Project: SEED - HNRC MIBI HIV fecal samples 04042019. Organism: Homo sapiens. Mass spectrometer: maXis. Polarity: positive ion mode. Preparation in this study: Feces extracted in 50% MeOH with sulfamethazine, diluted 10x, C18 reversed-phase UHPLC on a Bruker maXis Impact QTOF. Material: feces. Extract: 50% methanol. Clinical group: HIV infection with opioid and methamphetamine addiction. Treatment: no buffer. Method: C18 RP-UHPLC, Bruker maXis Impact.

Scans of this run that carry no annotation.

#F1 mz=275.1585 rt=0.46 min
84.0788,44 112.0742,36 123.0430,29 170.0571,16 183.0780,16 188.0546,28 202.0712,48 204.0863,74 214.0724,39 215.0923,22 216.0655,19 216.0935,16 217.0688,19 230.0795,16 232.0806,100 232.1315,16 260.0764,33 260.1255,17

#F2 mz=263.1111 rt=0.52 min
120.0798,7 123.0639,31 124.0708,5 136.0731,7 146.0938,10 149.0793,7 153.0525,5 190.0703,11 203.0904,5 216.0943,5 218.0898,6 219.0867,6 231.0862,8 247.0797,18 248.0882,100 249.0924,15 261.1210,5 263.1109,56

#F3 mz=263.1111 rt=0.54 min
123.0641,53 136.0722,29 144.0808,16 146.0939,21 148.0739,17 148.1113,13 166.0826,17 173.0815,23 175.0858,14 190.0711,44 194.0467,14 216.1001,26 218.0656,20 219.0856,14 219.1479,22 247.0819,46 248.0893,100 263.1081,64

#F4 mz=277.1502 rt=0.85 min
86.0592,4 116.0681,10 120.0791,4 123.0644,37 188.1050,6 216.1007,11 219.0836,7 220.0963,5 230.1148,14 232.0932,11 233.1034,16 234.1056,4 243.0847,5 245.1017,5 247.0811,11 261.0957,100 262.1036,43 263.1089,5

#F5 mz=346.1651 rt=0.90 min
109.0997,2 120.0879,3 137.0941,29 138.0980,14 154.1207,86 155.1237,46 156.1109,2 167.0785,11 172.1307,100 173.1341,67 174.1369,5 185.0843,2 186.0890,3 216.0664,4 273.1223,3 285.1357,9 344.1527,4 346.1606,7

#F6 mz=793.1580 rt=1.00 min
137.0934,3 154.1208,19 172.1310,100 173.1341,11

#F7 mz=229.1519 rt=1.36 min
86.0947,17 95.0458,19 138.0541,55 138.1237,27 140.0686,17 144.0775,43 151.0614,67 155.0784,24 157.0601,16 157.0866,21 166.1202,32 175.0365,66 184.0807,18 186.0883,16 188.0685,100 204.0992,19 216.0626,22

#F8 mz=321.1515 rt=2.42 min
114.0559,4 116.0699,5 120.0767,4 126.0531,9 135.0663,7 175.0952,5 176.0674,5 185.0794,10 186.0832,5 198.1191,7 203.0907,100 204.0924,16 221.1020,34 263.0496,4 276.1260,4 303.1362,10 319.1605,8 321.1537,71

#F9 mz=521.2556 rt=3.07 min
84.0799,3 110.0677,4 116.0696,6 120.0775,3 130.0836,3 136.0725,3 137.0213,3 156.0710,4 163.0345,3 166.0843,4 202.0917,4 206.0821,4 518.1807,3 518.2209,7 519.1680,6 519.2126,6 519.2566,6 521.2545,100

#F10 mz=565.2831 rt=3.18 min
116.0682,3 120.0792,4 213.1230,3 226.1179,2 251.1020,2 277.1012,2 289.1134,4 337.1157,2 374.1407,2 388.1848,3 415.1688,2 546.2233,2 547.1876,2 548.2034,3 562.1982,2 562.2871,4 563.2397,4 565.2836,100

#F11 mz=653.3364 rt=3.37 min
120.0791,10 164.0688,9 175.0826,7 181.0442,6 182.0791,15 329.1488,15 330.1499,8 347.1554,10 349.1132,8 369.1429,7 369.1719,7 451.1828,7 650.1719,7 650.2651,12 650.3062,8 651.1859,8 651.2475,22 653.3387,100

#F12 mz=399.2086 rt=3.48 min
89.0589,19 108.0406,9 120.0796,10 124.0744,9 136.0745,9 192.0984,9 225.1203,11 299.1408,9 305.1571,10 317.1546,13 349.1767,25 356.1528,10 361.1820,11 393.2053,10 396.1725,9 396.1960,11 396.7067,14 399.2086,100
